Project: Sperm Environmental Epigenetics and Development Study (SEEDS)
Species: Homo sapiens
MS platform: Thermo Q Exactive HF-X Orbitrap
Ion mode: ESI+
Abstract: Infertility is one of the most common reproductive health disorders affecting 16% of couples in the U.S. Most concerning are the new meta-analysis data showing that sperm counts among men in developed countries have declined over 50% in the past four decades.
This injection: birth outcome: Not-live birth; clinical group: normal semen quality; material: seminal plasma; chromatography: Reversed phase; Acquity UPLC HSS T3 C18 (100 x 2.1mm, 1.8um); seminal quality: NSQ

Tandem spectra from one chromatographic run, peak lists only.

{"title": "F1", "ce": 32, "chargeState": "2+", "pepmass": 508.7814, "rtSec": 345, "mz_array": [72.081, 84.045, 84.081, 86.097, 88.040, 101.071, 102.056, 110.072, 129.067, 129.103, 130.050, 141.103, 185.093, 185.164, 186.125, 201.123, 213.088, 229.081, 239.151, 433.212, 499.198, 532.275, 596.328, 596.664, 629.682, 635.346, 635.683, 636.021], "intensity_array": [72, 100, 32, 67, 18, 27, 19, 90, 21, 53, 12, 10, 24, 12, 21, 73, 14, 10, 17, 11, 14, 15, 17, 22, 12, 12, 14, 12]}

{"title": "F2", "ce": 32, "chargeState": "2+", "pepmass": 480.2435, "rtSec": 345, "mz_array": [72.081, 72.164, 88.039, 127.087, 135.426, 141.102, 169.099, 178.614, 186.124, 187.107, 214.119, 216.417, 239.150, 388.961, 532.273, 533.258, 647.312, 648.297, 746.369, 747.371, 855.421], "intensity_array": [40, 4, 14, 14, 4, 20, 22, 5, 100, 6, 28, 5, 8, 6, 40, 7, 24, 6, 41, 9, 6]}

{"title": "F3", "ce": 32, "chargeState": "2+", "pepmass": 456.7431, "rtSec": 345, "mz_array": [70.065, 72.081, 84.044, 84.081, 85.048, 86.096, 87.055, 87.099, 88.039, 101.071, 110.071, 129.066, 129.102, 132.102, 141.102, 156.102, 158.093, 183.114, 197.128, 201.124, 202.127, 229.118, 243.135, 251.150, 266.163, 428.713, 456.740, 636.013], "intensity_array": [16, 8, 100, 16, 8, 85, 5, 6, 13, 18, 64, 7, 24, 15, 6, 7, 6, 6, 9, 72, 11, 11, 6, 7, 6, 5, 10, 5]}

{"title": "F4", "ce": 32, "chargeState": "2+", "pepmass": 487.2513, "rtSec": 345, "mz_array": [70.065, 72.081, 84.045, 84.081, 86.096, 87.055, 88.039, 102.055, 110.072, 127.086, 141.101, 169.097, 183.112, 186.124, 187.129, 201.124, 214.118, 214.157, 229.119, 239.153, 416.177, 433.205, 487.249, 532.275, 661.328, 760.381, 761.391, 869.422], "intensity_array": [6, 50, 10, 7, 8, 5, 15, 6, 18, 15, 17, 17, 5, 100, 6, 15, 38, 5, 9, 6, 5, 6, 7, 22, 25, 59, 16, 6]}

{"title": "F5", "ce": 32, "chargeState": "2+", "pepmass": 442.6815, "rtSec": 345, "mz_array": [70.066, 72.081, 84.044, 86.097, 101.071, 110.072, 140.108, 169.098, 185.103, 185.166, 186.124, 212.103, 213.089, 214.121, 230.115, 304.161, 336.122, 369.154, 369.657, 370.144, 378.160, 390.675, 391.174, 398.650, 433.674, 442.683, 482.138, 581.203], "intensity_array": [15, 63, 13, 18, 19, 14, 13, 12, 13, 13, 45, 19, 20, 19, 21, 23, 15, 41, 14, 13, 27, 80, 33, 27, 13, 100, 13, 14]}

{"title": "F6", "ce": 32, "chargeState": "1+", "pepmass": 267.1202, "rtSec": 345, "mz_array": [73.059, 84.080, 107.011, 120.081, 183.100, 218.816, 267.121], "intensity_array": [3, 3, 4, 4, 5, 3, 100]}

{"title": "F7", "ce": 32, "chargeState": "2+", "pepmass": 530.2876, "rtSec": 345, "mz_array": [74.060, 84.045, 84.081, 86.096, 101.071, 102.055, 110.072, 129.102, 130.049, 140.071, 147.076, 168.067, 185.094, 185.164, 201.125, 203.103, 209.094, 226.119, 231.098, 243.143, 275.172, 342.208, 360.143, 389.217, 473.227, 488.278, 587.357, 829.491], "intensity_array": [22, 89, 44, 85, 44, 26, 87, 74, 30, 33, 36, 18, 18, 24, 38, 100, 17, 28, 95, 35, 21, 17, 37, 21, 16, 32, 29, 24]}

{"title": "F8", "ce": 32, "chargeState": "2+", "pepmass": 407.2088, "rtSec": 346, "mz_array": [70.066, 72.081, 84.045, 86.097, 88.039, 102.055, 110.072, 127.087, 141.103, 168.115, 169.099, 181.134, 186.123, 187.108, 239.150, 251.139, 274.188, 287.132, 299.172, 302.774, 314.161, 363.692, 398.698, 403.231, 404.235, 518.258, 528.235, 617.351], "intensity_array": [14, 100, 14, 33, 60, 10, 23, 17, 17, 20, 21, 12, 15, 50, 13, 11, 27, 17, 14, 10, 10, 63, 27, 54, 10, 33, 12, 11]}

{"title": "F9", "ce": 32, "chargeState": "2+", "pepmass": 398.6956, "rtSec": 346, "mz_array": [66.920, 70.065, 72.081, 73.828, 84.044, 84.081, 86.097, 88.041, 92.203, 110.072, 115.089, 115.917, 130.051, 152.072, 164.085, 178.128, 197.095, 201.126, 207.532, 251.140, 274.188, 279.132, 334.174, 349.161, 398.697, 403.230, 518.255], "intensity_array": [6, 8, 33, 6, 12, 7, 15, 5, 5, 21, 7, 6, 8, 13, 7, 6, 8, 9, 7, 19, 14, 15, 28, 7, 100, 15, 14]}

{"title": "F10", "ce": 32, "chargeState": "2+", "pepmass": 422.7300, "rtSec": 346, "mz_array": [70.029, 70.065, 72.081, 84.045, 84.081, 86.097, 88.039, 102.055, 110.072, 112.086, 127.087, 141.103, 169.097, 175.117, 186.124, 201.125, 214.118, 229.155, 399.679, 400.716, 401.216, 403.229, 501.204, 507.389, 532.275, 533.264, 631.344, 632.330], "intensity_array": [18, 85, 71, 14, 9, 31, 27, 10, 17, 9, 17, 25, 23, 9, 100, 16, 20, 22, 9, 42, 17, 28, 9, 9, 21, 9, 51, 10]}

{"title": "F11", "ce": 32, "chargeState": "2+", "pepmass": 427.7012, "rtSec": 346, "mz_array": [70.065, 72.081, 78.467, 84.044, 84.081, 86.096, 102.054, 110.072, 129.104, 130.050, 186.125, 214.118, 215.507, 274.189, 302.804, 362.691, 363.192, 392.444, 393.992, 403.228, 418.703, 451.191, 528.883, 831.408], "intensity_array": [20, 100, 9, 41, 22, 45, 15, 47, 19, 17, 58, 28, 12, 19, 19, 65, 17, 14, 10, 22, 18, 13, 11, 17]}

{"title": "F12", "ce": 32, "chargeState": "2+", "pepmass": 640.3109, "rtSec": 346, "mz_array": [101.071, 102.055, 110.071, 129.102, 130.050, 140.071, 147.077, 185.165, 186.168, 209.130, 213.160, 226.118, 615.044, 615.552, 619.289, 629.053, 629.306, 629.557, 629.805, 630.054, 633.991, 634.320, 640.319, 749.388, 767.372, 767.856, 769.687, 776.023], "intensity_array": [45, 32, 72, 45, 30, 18, 30, 100, 15, 17, 36, 15, 20, 42, 18, 14, 22, 20, 20, 51, 16, 13, 35, 23, 24, 17, 13, 15]}
